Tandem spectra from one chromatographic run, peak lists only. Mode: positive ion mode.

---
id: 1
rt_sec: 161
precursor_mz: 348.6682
peak_mz: [110.0680, 130.0470, 207.0851, 340.1207, 147.0748, 253.0948, 227.0999, 136.0726, 244.1284, 138.0613, 155.0921, 322.1210, 86.0941, 156.0747, 129.0996, 252.1046, 304.1023, 111.0704]
abundance: [999, 261, 255, 249, 233, 193, 179, 135, 133, 122, 104, 99, 90, 85, 73, 60, 57, 56]

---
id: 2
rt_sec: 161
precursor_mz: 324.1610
peak_mz: [272.1336, 200.1474, 213.0812, 183.1478, 157.1053, 210.0866, 273.1337, 245.1449, 255.1044, 227.1147, 112.0849, 86.0932, 181.0935, 229.1526, 125.0711, 219.1505, 140.0791, 271.1443]
abundance: [999, 223, 164, 112, 97, 83, 79, 76, 73, 69, 63, 61, 60, 57, 56, 54, 49, 48]

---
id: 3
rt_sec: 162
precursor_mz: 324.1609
peak_mz: [272.1330, 213.0845, 200.1481, 112.0858, 271.1490, 195.0745, 273.1360, 120.0794, 244.1414, 183.1250, 212.1024, 183.1449, 229.1546, 227.1101, 255.1056, 174.1341, 210.0901, 86.0963]
abundance: [999, 259, 164, 113, 88, 86, 84, 75, 73, 70, 60, 59, 58, 57, 52, 51, 44, 39]

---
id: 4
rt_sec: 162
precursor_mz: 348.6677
peak_mz: [110.0698, 253.0914, 340.1239, 147.0761, 227.0996, 292.0981, 207.0852, 136.0740, 304.1073, 244.1277, 130.0472, 156.0764, 178.1302, 181.1031, 339.1415, 190.0553, 254.0983, 322.1143]
abundance: [999, 701, 412, 284, 234, 229, 187, 162, 161, 160, 129, 118, 116, 104, 102, 95, 90, 87]

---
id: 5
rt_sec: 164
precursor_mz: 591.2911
peak_mz: [332.1454, 591.2997, 185.0883, 333.1493, 235.0899, 223.1547, 251.1496, 110.0698, 314.1323, 157.0958, 334.1488, 148.0634, 424.7198, 379.2134, 187.1058, 371.1534, 224.1543, 410.1604]
abundance: [999, 229, 194, 147, 128, 127, 127, 93, 75, 65, 57, 49, 47, 44, 43, 41, 40, 40]

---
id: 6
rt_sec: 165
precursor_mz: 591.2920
peak_mz: [332.1434, 591.2891, 223.1537, 333.1442, 251.1474, 185.0910, 235.0897, 110.0689, 157.0959, 314.1342, 424.7197, 227.1017, 167.0796, 431.2177, 472.2341, 252.1490, 572.3102]
abundance: [999, 230, 221, 169, 159, 157, 145, 140, 78, 64, 55, 45, 44, 43, 42, 36, 33]

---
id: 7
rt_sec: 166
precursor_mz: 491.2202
peak_mz: [175.0880, 229.1519, 127.0846, 129.1014, 203.0819, 422.2031, 318.1261, 294.1090, 182.0443, 171.0750, 183.1464, 263.0703, 176.0903, 277.0797, 104.0502, 177.0823, 319.1243, 128.0876]
abundance: [999, 991, 817, 697, 524, 385, 298, 247, 202, 188, 183, 175, 174, 174, 173, 161, 159, 158]

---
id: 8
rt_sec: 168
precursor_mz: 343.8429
peak_mz: [110.0695, 244.1639, 129.0995, 120.0785, 84.0794, 341.1757, 217.1340, 147.1106, 266.1614, 130.0839, 226.1517, 155.0892, 248.1503, 245.1258, 201.1232, 197.0914, 213.0853, 313.1849]
abundance: [999, 278, 204, 165, 160, 154, 147, 137, 125, 119, 102, 100, 79, 62, 57, 55, 54, 51]

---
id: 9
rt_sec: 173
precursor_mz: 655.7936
peak_mz: [229.1503, 203.0848, 230.1580, 357.1708, 175.0844, 256.0886, 245.0829, 655.7997, 244.1229, 654.2491, 183.1482, 148.0697, 249.1147, 173.1305, 127.0475, 536.5641, 558.1870, 274.1020]
abundance: [999, 169, 131, 119, 110, 97, 90, 77, 73, 64, 58, 57, 57, 56, 55, 51, 51, 51]

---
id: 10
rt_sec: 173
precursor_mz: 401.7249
peak_mz: [244.1273, 147.0751, 299.2072, 136.0738, 227.1005, 84.0796, 183.1468, 129.1018, 233.1292, 281.1961, 130.0486, 182.1295, 261.1198, 200.1369, 245.1293, 396.2567, 181.1297, 271.2139]
abundance: [999, 451, 376, 331, 326, 225, 191, 185, 183, 162, 161, 144, 133, 128, 123, 113, 106, 86]

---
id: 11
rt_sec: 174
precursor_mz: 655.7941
peak_mz: [229.1506, 203.0824, 175.0874, 219.0954, 148.0575, 655.8021, 201.0841, 485.2318, 129.0988, 249.0812, 332.1245, 279.0902, 117.0644, 217.1165, 256.0903, 259.1015, 586.9891, 227.0582]
abundance: [999, 296, 191, 181, 126, 112, 86, 76, 56, 56, 55, 54, 53, 53, 53, 51, 48, 46]

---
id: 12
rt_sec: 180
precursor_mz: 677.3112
peak_mz: [244.1270, 504.2408, 463.1998, 505.2439, 674.3583, 431.2151, 311.1198, 247.1308, 187.1101, 245.1260, 512.2673, 675.3429, 316.1831, 102.0568, 531.2802, 530.2812, 268.1714, 269.1676]
abundance: [999, 588, 211, 184, 176, 169, 152, 140, 128, 123, 123, 110, 105, 99, 93, 91, 86, 86]

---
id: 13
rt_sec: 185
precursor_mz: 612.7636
peak_mz: [442.2278, 443.2308, 217.1201, 367.1970, 244.0912, 191.0817, 173.1281, 120.0658, 197.1310, 217.0822, 201.1177, 171.0807, 242.1507, 272.1595, 245.0723, 339.1919, 611.2463, 226.1212]
abundance: [999, 216, 131, 118, 104, 85, 77, 76, 75, 73, 72, 71, 70, 65, 63, 62, 56, 54]

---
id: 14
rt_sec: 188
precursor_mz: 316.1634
peak_mz: [272.1338, 200.1534, 183.1217, 227.1144, 112.0864, 213.0829, 229.1525, 129.1007, 273.1391, 140.0816, 185.0923, 157.1063, 255.1045, 84.0425, 195.0713, 175.1185, 209.1021, 174.1302]
abundance: [999, 216, 179, 166, 164, 121, 109, 107, 101, 93, 90, 89, 73, 69, 65, 59, 55, 53]

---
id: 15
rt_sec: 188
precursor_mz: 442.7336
peak_mz: [263.1345, 129.1003, 264.1378, 110.0693, 181.0588, 279.1266, 143.1140, 354.1686, 136.0707, 251.1479, 84.0794, 226.0789, 351.2432, 102.0564, 199.0667, 176.1187, 372.1800, 379.2409]
abundance: [999, 269, 197, 121, 112, 107, 105, 93, 89, 82, 79, 78, 77, 75, 75, 71, 69, 69]

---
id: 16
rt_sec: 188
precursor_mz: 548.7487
peak_mz: [229.1525, 244.0876, 262.1230, 258.1081, 129.0996, 261.1245, 136.0709, 369.1387, 376.1882, 229.1168, 244.1244, 243.1325, 230.1569, 233.1268, 148.0571, 263.1351, 260.1304, 171.1097]
abundance: [999, 206, 198, 190, 188, 174, 160, 156, 154, 152, 152, 146, 140, 135, 134, 130, 110, 102]

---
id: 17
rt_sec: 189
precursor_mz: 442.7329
peak_mz: [263.1344, 110.0698, 129.1010, 264.1435, 251.1534, 198.0919, 431.2607, 213.1195, 266.1271, 244.1252, 400.1976, 207.1503, 181.1007, 215.1433, 227.1073, 116.0682, 133.0618, 156.0764]
abundance: [999, 264, 243, 212, 179, 160, 160, 150, 140, 138, 129, 127, 122, 117, 116, 115, 115, 115]

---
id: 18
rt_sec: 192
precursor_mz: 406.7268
peak_mz: [217.1161, 186.0827, 211.1408, 183.1467, 312.1921, 285.1514, 199.1032, 218.1192, 158.0854, 215.1352, 118.0847, 155.1137, 203.1164, 171.1133, 86.0921, 212.1435, 225.0945, 226.1177]
abundance: [999, 592, 532, 429, 262, 239, 220, 167, 166, 144, 132, 126, 123, 118, 112, 109, 109, 103]

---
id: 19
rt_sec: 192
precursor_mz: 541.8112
peak_mz: [244.1273, 279.0907, 245.1316, 147.0746, 227.0991, 148.0784, 314.1687, 129.1001, 216.1310, 84.0770, 211.1447, 156.0760, 263.1318, 260.1642, 303.1328, 86.0945, 530.2832, 301.0732]
abundance: [999, 195, 179, 111, 88, 86, 74, 68, 58, 48, 46, 46, 44, 43, 41, 40, 40, 38]

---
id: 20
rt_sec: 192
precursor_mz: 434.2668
peak_mz: [244.1241, 147.0742, 227.1027, 315.1992, 263.1320, 428.2803, 169.1351, 133.0851, 129.0967, 312.1934, 219.1416, 130.0466, 120.0761, 187.1053, 216.1360, 226.1160, 159.0726, 369.2478]
abundance: [999, 263, 253, 226, 200, 181, 160, 155, 149, 143, 131, 128, 125, 125, 119, 107, 98, 96]

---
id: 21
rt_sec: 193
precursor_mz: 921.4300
peak_mz: [331.1571, 591.2818, 428.2100, 921.4276, 332.1602, 494.2185, 592.2916, 333.1700, 185.0887, 579.1422, 189.0816, 364.1563, 261.1156, 213.1253, 563.2836, 411.1758, 504.2359, 565.2609]
abundance: [999, 585, 533, 414, 271, 270, 252, 192, 160, 153, 149, 134, 133, 122, 116, 115, 115, 114]

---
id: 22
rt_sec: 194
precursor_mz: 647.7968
peak_mz: [229.1533, 244.1217, 440.2433, 230.1526, 310.2096, 360.1959, 147.0681, 256.0948, 169.1312, 381.2886, 332.1394, 409.2784, 233.1284]
abundance: [999, 155, 111, 105, 54, 42, 42, 41, 39, 35, 35, 34, 32]

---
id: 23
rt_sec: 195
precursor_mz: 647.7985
peak_mz: [229.1523, 244.1273, 230.1569, 256.0901, 440.2536, 511.1920, 226.0768, 409.2765, 310.2042, 197.1248, 360.1904, 129.1013, 274.1009]
abundance: [999, 260, 154, 110, 70, 45, 43, 42, 36, 35, 33, 31, 31]

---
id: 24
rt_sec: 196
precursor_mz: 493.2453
peak_mz: [263.1371, 219.1284, 324.1540, 189.0819, 199.0662, 201.1220, 185.0870, 217.0810, 202.1193, 216.1014, 365.1785, 229.1167, 264.1342, 437.2354, 231.1279, 227.0959, 279.1204, 394.2323]
abundance: [999, 214, 167, 144, 128, 103, 100, 94, 85, 78, 76, 73, 71, 70, 64, 63, 63, 63]

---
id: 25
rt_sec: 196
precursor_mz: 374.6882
peak_mz: [244.1630, 167.0778, 129.0974, 185.0903, 196.1430, 147.1107, 233.0900, 197.1253, 86.0935, 245.1651, 217.1323, 218.1338, 245.1215, 102.0510, 110.0618, 130.0852, 226.1539, 128.0685]
abundance: [999, 543, 336, 317, 213, 211, 189, 158, 153, 148, 131, 126, 116, 109, 102, 93, 89, 87]

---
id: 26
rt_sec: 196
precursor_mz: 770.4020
peak_mz: [472.2365, 355.1585, 473.2369, 226.1196, 770.4037, 186.0847, 244.1275, 399.2184, 299.1711, 86.0949, 636.2935, 189.0851, 454.2300, 229.1547, 585.3254, 752.3992, 268.1610, 357.2096]
abundance: [999, 358, 331, 281, 280, 202, 165, 156, 145, 139, 139, 135, 134, 131, 119, 119, 109, 103]

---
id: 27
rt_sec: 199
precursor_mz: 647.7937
peak_mz: [229.1524, 244.1283, 440.2484, 230.1536, 409.2792, 310.2083, 197.1277, 256.0885, 381.2836]
abundance: [999, 477, 175, 150, 61, 58, 57, 33, 32]

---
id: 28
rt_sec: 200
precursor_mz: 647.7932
peak_mz: [229.1524, 244.1275, 440.2464, 230.1548, 310.2136, 409.2807, 197.1283, 233.1237, 261.1232, 256.0911, 360.1984, 102.0536, 230.1205, 201.1153, 169.1315, 381.2856, 387.2247, 566.7758]
abundance: [999, 762, 287, 154, 93, 78, 76, 66, 65, 49, 46, 43, 40, 40, 38, 37, 37, 34]

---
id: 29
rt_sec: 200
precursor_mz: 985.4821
peak_mz: [985.4831, 769.4100, 653.3094, 770.4084, 635.3129, 522.2174, 437.2368, 324.1511, 501.2223, 767.3635, 551.2704, 411.1980, 654.3090, 967.4716, 744.8647, 868.3979, 771.4127, 968.4590]
abundance: [999, 716, 292, 253, 195, 148, 135, 93, 81, 79, 78, 76, 67, 64, 64, 60, 54, 52]

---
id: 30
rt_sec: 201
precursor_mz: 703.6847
peak_mz: [203.1365, 102.0549, 258.1052, 229.1542, 231.0961, 355.1172, 189.0835, 132.0725, 314.1682, 271.1381, 241.0789, 288.1954, 372.1569, 86.0922, 213.1252, 203.1026, 173.1274, 332.1763]
abundance: [999, 321, 319, 224, 224, 191, 161, 145, 130, 126, 119, 116, 114, 111, 108, 98, 89, 89]

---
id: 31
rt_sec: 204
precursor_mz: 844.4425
peak_mz: [844.4377, 513.2555, 129.1024, 373.1311, 460.2326, 643.3164, 214.1495, 244.0931, 755.4022, 540.2582, 84.0785, 757.8195, 120.0817, 300.1559, 496.2239, 242.0841, 229.1099, 614.2858]
abundance: [999, 175, 161, 128, 106, 99, 98, 95, 94, 92, 91, 91, 89, 89, 88, 86, 83, 82]

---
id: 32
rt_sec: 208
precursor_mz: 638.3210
peak_mz: [244.1266, 413.2366, 242.1494, 395.2272, 296.1569, 243.1325, 316.1791, 225.1198, 116.0728, 261.1496, 199.0997, 414.2374, 131.1168, 267.1278, 380.1929, 136.0739, 229.1574, 343.1966]
abundance: [999, 244, 193, 163, 133, 124, 109, 104, 102, 101, 100, 99, 92, 86, 86, 83, 82, 75]

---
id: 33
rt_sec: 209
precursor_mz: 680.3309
peak_mz: [230.1116, 356.2141, 189.1202, 243.1298, 678.3425, 345.1377, 217.1139, 455.2833, 329.1880, 318.1521, 244.1272, 462.2255, 543.2385, 439.1653, 284.1800, 173.0909, 317.1369, 201.1221]
abundance: [999, 283, 215, 200, 197, 181, 152, 129, 126, 97, 94, 93, 91, 81, 78, 74, 74, 73]

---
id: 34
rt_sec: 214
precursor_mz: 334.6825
peak_mz: [201.1200, 212.1000, 167.0790, 156.1000, 184.1030, 229.1528, 195.0739, 86.0944, 309.1438, 239.1364, 141.0989, 125.0696, 202.1224, 183.1468, 213.1043, 230.1517, 264.1287, 183.1095]
abundance: [999, 443, 422, 370, 331, 329, 191, 186, 135, 135, 133, 123, 112, 107, 85, 72, 72, 64]

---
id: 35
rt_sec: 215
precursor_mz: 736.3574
peak_mz: [736.3546, 263.1373, 264.1435, 400.1947, 231.0947, 475.1662, 217.1149, 204.1029, 733.3680, 203.1068, 476.1608, 513.2940, 383.1920, 244.1316, 346.1164, 734.3973, 667.8148, 382.1765]
abundance: [999, 951, 249, 160, 151, 112, 104, 94, 68, 58, 53, 52, 51, 47, 45, 44, 44, 43]

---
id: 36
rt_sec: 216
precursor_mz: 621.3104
peak_mz: [263.1397, 245.0770, 217.0802, 621.3177, 358.1609, 264.1424, 400.1988, 242.1489, 185.1596, 215.1532, 340.1507, 359.1547, 494.2826, 218.0865, 244.1288, 157.0582, 101.0638, 213.1626]
abundance: [999, 412, 260, 201, 157, 130, 94, 88, 83, 72, 68, 59, 54, 54, 54, 53, 52, 50]

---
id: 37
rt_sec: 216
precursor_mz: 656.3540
peak_mz: [427.2530, 243.1670, 428.2538, 292.1257, 582.3371, 244.1310, 217.1245, 245.1087, 293.1329, 157.1322, 654.3906, 583.3508, 244.1714, 230.1064, 86.0985, 421.1769, 245.1332, 484.2690]
abundance: [999, 897, 272, 224, 200, 181, 156, 152, 150, 147, 136, 135, 121, 114, 102, 101, 99, 95]

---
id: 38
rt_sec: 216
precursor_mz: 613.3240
peak_mz: [217.1158, 218.1214, 185.1604, 120.0814, 318.1673, 173.0905, 215.1374, 217.0796, 201.0877, 186.0885, 244.1272, 323.1580, 243.1331, 280.1693, 341.1909, 183.1511, 284.1316, 333.1953]
abundance: [999, 197, 159, 156, 141, 95, 86, 86, 80, 75, 69, 63, 62, 60, 60, 58, 58, 57]

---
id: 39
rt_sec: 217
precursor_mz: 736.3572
peak_mz: [263.1361, 736.3593, 231.1001, 400.1925, 120.0794, 203.1002, 358.1490, 264.1395, 323.1656, 475.1578, 641.3898, 205.1216, 527.2803, 733.3953, 315.0902, 440.2537, 229.1534, 235.1159]
abundance: [999, 762, 133, 108, 94, 91, 73, 71, 65, 64, 63, 61, 57, 53, 51, 50, 49, 48]

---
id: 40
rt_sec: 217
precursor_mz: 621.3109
peak_mz: [263.1357, 245.0743, 264.1429, 621.3128, 217.0800, 247.1264, 229.1542, 601.2413, 217.1178, 360.1832, 246.0827, 187.1437, 240.0918, 244.1293, 120.0858, 499.2727, 110.0735, 127.0870]
abundance: [999, 430, 244, 164, 104, 87, 83, 82, 81, 78, 76, 72, 72, 68, 67, 65, 64, 63]

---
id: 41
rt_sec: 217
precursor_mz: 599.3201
peak_mz: [185.1628, 213.1574, 219.1338, 173.0912, 342.2015, 188.1006, 324.1546, 216.0969, 86.0962, 429.2324, 315.1692, 217.0805, 333.1770, 341.1705, 541.2217, 437.2423, 220.1316, 244.1312]
abundance: [999, 698, 500, 370, 259, 248, 199, 190, 166, 160, 153, 152, 138, 110, 109, 102, 100, 98]

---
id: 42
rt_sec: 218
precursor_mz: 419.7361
peak_mz: [215.1379, 169.1318, 197.1279, 258.1053, 155.0785, 240.0920, 272.1606, 195.0754, 310.2101, 367.2397, 127.0860, 167.0816, 241.0807, 409.2034, 355.1594, 230.1139, 216.1329, 356.1599]
abundance: [999, 755, 583, 400, 291, 242, 240, 222, 220, 208, 190, 180, 180, 180, 165, 153, 151, 139]

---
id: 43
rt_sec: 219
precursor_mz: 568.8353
peak_mz: [230.1114, 231.1128, 213.0833, 226.1168, 129.1035, 203.1021, 212.1017, 468.2471, 229.1543, 244.1288, 263.1266, 116.0661, 189.0822, 215.1340, 340.1976, 132.0967, 137.0821, 282.1054]
abundance: [999, 171, 107, 79, 69, 67, 64, 62, 51, 50, 44, 43, 39, 39, 38, 36, 36, 36]

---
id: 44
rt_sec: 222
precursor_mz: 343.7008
peak_mz: [214.1281, 169.1056, 197.1010, 229.1512, 112.0856, 157.1076, 186.1325, 311.1821, 217.1323, 155.0777, 120.0792, 183.1492, 127.0839, 215.1274, 154.0965, 230.1527, 294.1520, 216.1292]
abundance: [999, 385, 288, 249, 205, 204, 166, 164, 161, 151, 100, 95, 74, 72, 68, 64, 56, 54]

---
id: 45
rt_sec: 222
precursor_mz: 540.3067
peak_mz: [215.1365, 200.1378, 228.1324, 216.1376, 308.1927, 409.2375, 155.1141, 132.1019, 316.1796, 201.1398, 537.2988, 169.1304, 417.7423, 263.1419, 183.1124, 229.1371, 129.1031, 298.1853]
abundance: [999, 574, 196, 156, 92, 80, 68, 64, 64, 63, 54, 51, 50, 46, 41, 40, 38, 37]

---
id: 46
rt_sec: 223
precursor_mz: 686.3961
peak_mz: [686.3907, 217.1150, 229.1537, 243.1317, 244.1300, 201.1261, 185.1591, 141.1050, 129.1014, 339.1958, 199.1078, 147.0787, 187.1014, 183.1483, 231.0908, 278.1507, 226.1197, 186.1339]
abundance: [999, 338, 209, 167, 143, 116, 99, 93, 89, 88, 84, 79, 77, 77, 74, 73, 70, 69]

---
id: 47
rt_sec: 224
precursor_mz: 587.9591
peak_mz: [263.1380, 311.1380, 136.0739, 264.1371, 169.1312, 279.1336, 474.1899, 229.1520, 283.1480, 326.1648, 197.1252, 110.0713, 261.1274, 129.1008, 116.0715, 230.1128, 166.0869, 209.0845]
abundance: [999, 287, 263, 170, 121, 116, 114, 108, 99, 87, 85, 83, 83, 68, 67, 64, 63, 60]

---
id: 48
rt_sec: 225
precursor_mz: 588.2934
peak_mz: [263.1375, 264.1402, 136.0736, 326.1715, 311.1405, 166.0846, 374.1750, 261.1198, 129.1009, 209.0891, 378.2109, 110.0687, 169.1312, 302.1744, 215.1377, 197.1271, 226.1562, 283.1409]
abundance: [999, 170, 152, 107, 92, 88, 84, 84, 83, 74, 71, 68, 62, 62, 58, 56, 49, 46]

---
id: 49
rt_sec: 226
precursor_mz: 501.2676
peak_mz: [215.1360, 155.0771, 292.1235, 197.1294, 272.1622, 169.1308, 273.1640, 136.0763, 181.0939, 244.1337, 415.2161, 127.0846, 214.1606, 173.1305, 129.0999, 422.1765, 173.1202, 203.0997]
abundance: [999, 333, 317, 282, 280, 250, 173, 168, 147, 146, 141, 136, 133, 123, 123, 115, 114, 101]

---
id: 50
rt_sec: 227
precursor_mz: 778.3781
peak_mz: [244.1272, 357.1744, 244.0894, 519.3072, 431.2332, 245.1312, 391.1825, 778.3856, 217.1161, 147.0735, 775.3588, 152.0536, 775.4274, 341.1807, 750.2562, 215.1421, 577.1488, 188.0669]
abundance: [999, 258, 205, 146, 132, 130, 128, 122, 114, 87, 87, 76, 74, 71, 67, 66, 65, 64]

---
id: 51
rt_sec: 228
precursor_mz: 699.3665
peak_mz: [415.2177, 284.1229, 416.2216, 243.1337, 256.1278, 397.2079, 285.1243, 417.2249, 261.1404, 155.0781, 514.2850]
abundance: [999, 332, 225, 59, 55, 50, 42, 41, 34, 32, 32]

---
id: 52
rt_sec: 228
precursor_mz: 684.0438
peak_mz: [217.1169, 213.1578, 218.1192, 318.1671, 185.1623, 327.2028, 205.1096, 263.1347, 199.1072, 244.1282, 228.1336, 230.1067, 136.0710, 186.1605, 115.0502, 245.1355, 516.2415, 430.2155]
abundance: [999, 184, 152, 130, 114, 105, 66, 65, 62, 53, 48, 46, 40, 39, 36, 36, 36, 35]

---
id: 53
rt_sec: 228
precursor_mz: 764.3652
peak_mz: [415.2286, 211.1414, 560.2718, 416.2332, 183.1479, 350.1363, 562.2632, 212.1418, 244.1242, 330.1708, 318.1718, 341.1849, 417.2493, 213.1518, 358.1835, 700.3574, 200.1369, 332.1307]
abundance: [999, 458, 264, 234, 228, 193, 188, 150, 135, 135, 123, 120, 114, 113, 110, 101, 99, 96]

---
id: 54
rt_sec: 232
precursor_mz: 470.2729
peak_mz: [229.1532, 230.1529, 127.0858, 155.0809, 467.2671, 120.0802, 410.2567, 183.1463, 342.7040]
abundance: [999, 99, 82, 75, 74, 57, 55, 31, 30]

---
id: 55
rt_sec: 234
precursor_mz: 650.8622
peak_mz: [230.1117, 231.0967, 229.1554, 292.1614, 232.1019, 213.0853, 391.2317, 256.1669, 129.1015, 329.1809, 330.1636, 133.0605]
abundance: [999, 983, 131, 99, 82, 57, 49, 46, 44, 35, 35, 32]

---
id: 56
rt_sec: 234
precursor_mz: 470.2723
peak_mz: [229.1522, 201.1221, 410.2518, 230.1565, 86.0953, 183.1465, 120.0793, 393.2275, 155.0788, 382.2588, 132.0982, 229.1159]
abundance: [999, 89, 85, 73, 62, 58, 55, 41, 39, 39, 34, 31]

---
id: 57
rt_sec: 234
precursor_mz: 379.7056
peak_mz: [217.1317, 245.1263, 227.1041, 268.1628, 199.1048, 143.1154, 218.1351, 344.1777, 169.0989, 171.1096, 102.0512, 118.0843, 172.1124, 170.0944, 228.1055, 316.1640, 326.1812, 175.0903]
abundance: [999, 595, 480, 330, 270, 249, 221, 219, 157, 151, 146, 136, 129, 112, 108, 108, 92, 84]

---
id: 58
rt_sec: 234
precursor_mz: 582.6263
peak_mz: [263.1366, 136.0732, 129.0997, 169.1358, 215.1346, 244.1281, 266.1671, 296.1425, 102.0531, 264.1377, 395.2037, 229.1546, 217.1369, 170.1387, 226.1450, 183.1432, 245.1259, 199.1069]
abundance: [999, 283, 265, 187, 173, 173, 147, 142, 122, 120, 117, 114, 95, 94, 94, 91, 84, 80]

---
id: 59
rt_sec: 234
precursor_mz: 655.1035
peak_mz: [229.1535, 231.0977, 230.1557, 230.1142, 427.2073, 232.1005, 86.0942, 244.1277, 263.1389, 302.1491, 327.1294, 233.1512, 157.0573, 330.1706, 328.2235, 132.1025, 328.1349, 226.1197]
abundance: [999, 632, 137, 128, 107, 97, 94, 94, 92, 90, 89, 70, 67, 63, 61, 60, 58, 57]

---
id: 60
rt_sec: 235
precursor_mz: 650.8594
peak_mz: [231.0966, 230.1120, 229.1527, 327.1318, 232.0997, 292.1634, 330.1627, 391.2247, 263.1377]
abundance: [999, 344, 116, 63, 62, 60, 46, 38, 33]

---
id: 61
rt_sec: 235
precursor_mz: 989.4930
peak_mz: [440.2468, 989.4886, 441.2466, 229.1523, 212.0996, 550.2427, 551.2442, 437.1627, 647.2958, 761.3356]
abundance: [999, 274, 242, 232, 114, 92, 49, 47, 46, 42]

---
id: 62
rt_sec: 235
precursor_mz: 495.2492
peak_mz: [207.1118, 229.1525, 235.1075, 212.1012, 120.0793, 208.1162, 183.1499, 419.1538, 230.1528, 440.2472, 343.1930, 437.1575, 236.1089, 184.1012, 167.0823, 203.0661, 292.1362, 263.1379]
abundance: [999, 856, 403, 321, 304, 166, 149, 130, 109, 87, 79, 78, 74, 68, 67, 66, 59, 57]

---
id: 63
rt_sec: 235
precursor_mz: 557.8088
peak_mz: [215.1363, 272.1589, 284.1181, 415.2123, 155.0762, 534.2527, 249.1566, 216.1376, 258.1063, 405.2025, 385.2434, 244.1323, 243.1356, 197.1261, 355.1620, 127.0864, 136.0720, 230.1083]
abundance: [999, 330, 286, 224, 220, 180, 156, 153, 151, 143, 137, 124, 116, 111, 108, 94, 83, 82]

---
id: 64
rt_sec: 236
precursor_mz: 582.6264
peak_mz: [263.1385, 226.1558, 129.0995, 264.1422, 244.1276, 185.1627, 209.0873, 136.0724, 120.0777, 169.1308, 326.1681, 147.0761, 155.0885, 358.1450, 217.1339, 265.1455, 226.1153, 229.1459]
abundance: [999, 138, 114, 110, 104, 99, 98, 94, 84, 84, 77, 76, 72, 72, 67, 67, 67, 65]

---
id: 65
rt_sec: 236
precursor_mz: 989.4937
peak_mz: [440.2463, 441.2510, 229.1517, 989.4898, 212.1020, 550.2442, 437.1673, 761.3403, 442.2537, 522.2502, 551.2520, 972.4658, 553.3268]
abundance: [999, 253, 226, 195, 120, 90, 69, 53, 49, 38, 35, 34, 32]

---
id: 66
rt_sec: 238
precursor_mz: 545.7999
peak_mz: [217.1319, 245.1266, 143.1190, 218.1330, 227.1017, 171.1132, 86.0947, 460.7464, 326.1700, 136.0760, 129.1044, 351.2094, 231.1650, 226.1198, 120.0793, 461.2449, 468.2490, 450.2724]
abundance: [999, 359, 214, 191, 154, 145, 140, 130, 126, 125, 112, 109, 83, 79, 78, 70, 67, 65]

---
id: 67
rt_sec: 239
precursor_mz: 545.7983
peak_mz: [217.1300, 245.1249, 143.1165, 227.1015, 226.1179, 204.1349, 120.0787, 218.1345, 129.0996, 86.0956, 231.1686, 171.1096, 246.1262, 292.1636, 326.1655, 460.7440, 391.2296, 183.1449]
abundance: [999, 507, 353, 263, 203, 198, 175, 168, 165, 158, 156, 144, 129, 122, 119, 118, 112, 106]

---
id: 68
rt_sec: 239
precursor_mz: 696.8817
peak_mz: [695.3384, 473.2351, 258.1051, 374.1655, 229.1537, 263.1381, 169.1347, 86.0936, 227.0981, 187.1076, 437.2041, 197.1315, 454.2302, 417.2111, 245.1206, 474.2437, 696.8804, 567.2760]
abundance: [999, 482, 343, 294, 244, 195, 195, 185, 158, 158, 149, 142, 137, 122, 119, 117, 117, 115]

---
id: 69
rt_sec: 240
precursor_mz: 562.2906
peak_mz: [263.1338, 120.0778, 229.1515, 264.1304, 209.0872, 86.0937, 84.0430, 166.0844, 199.1803, 537.2968, 230.1088, 422.1973, 373.2281, 201.1194, 215.1442, 536.2845, 130.0435, 201.1052]
abundance: [999, 295, 158, 146, 130, 126, 113, 112, 112, 101, 96, 87, 81, 80, 70, 70, 65, 62]

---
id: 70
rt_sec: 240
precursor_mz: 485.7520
peak_mz: [185.1637, 327.2008, 130.0632, 256.1429, 228.1327, 399.1613, 213.1583, 229.1129, 118.0831, 159.0886, 183.1119, 284.1374, 244.0954, 285.0922, 184.1084, 230.1236, 478.1904, 301.1610]
abundance: [999, 593, 565, 554, 541, 534, 448, 371, 303, 286, 248, 233, 185, 176, 167, 164, 145, 132]

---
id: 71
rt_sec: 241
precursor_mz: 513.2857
peak_mz: [245.1095, 171.1475, 455.2606, 342.1789, 199.1399, 120.0805, 427.2603, 246.1107, 209.0873, 86.0942, 148.0594, 389.2070, 473.2880, 217.1325, 172.1511, 197.1236, 456.2582, 472.2913]
abundance: [999, 313, 257, 220, 212, 186, 105, 105, 104, 90, 72, 65, 65, 62, 61, 59, 59, 56]

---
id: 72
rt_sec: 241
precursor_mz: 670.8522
peak_mz: [358.1928, 300.1886, 201.1156, 227.0953, 359.1936, 634.3107, 408.1820, 173.1250, 229.1482, 255.1743, 284.1369, 670.8597, 668.3331, 301.1884, 463.2474, 311.1422, 247.1353, 635.3352]
abundance: [999, 484, 417, 149, 140, 102, 99, 87, 81, 77, 74, 74, 72, 69, 58, 57, 56, 54]

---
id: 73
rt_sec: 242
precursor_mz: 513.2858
peak_mz: [245.1119, 171.1469, 199.1410, 455.2648, 246.1141, 342.1784, 472.2894, 120.0781, 227.0992, 427.2654, 217.1313, 486.2685, 456.2612, 306.1435, 343.1856, 228.1061]
abundance: [999, 187, 154, 147, 140, 109, 95, 62, 45, 45, 39, 39, 36, 35, 32, 31]

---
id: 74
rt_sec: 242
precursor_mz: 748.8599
peak_mz: [263.1371, 277.0836, 196.0590, 264.1416, 213.1226, 392.1839, 217.1327, 503.1956, 213.0894, 748.8602, 521.2057, 215.1313, 326.1681, 278.0843, 259.0719, 522.2147, 714.3818, 200.1347]
abundance: [999, 272, 165, 132, 88, 82, 58, 57, 53, 51, 50, 49, 47, 46, 41, 35, 33, 32]

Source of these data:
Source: Mus musculus
MS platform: maXis
Preparation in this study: Fecal cultures exposed to bile acid conjugates, extracted, and analysed by LC-MS/MS on a Bruker maXis qTOF.
Sample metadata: dose: 25 uM; method: LC-MS maXis; treatment: Phe-conjugated bile acid; material: fecal culture
Data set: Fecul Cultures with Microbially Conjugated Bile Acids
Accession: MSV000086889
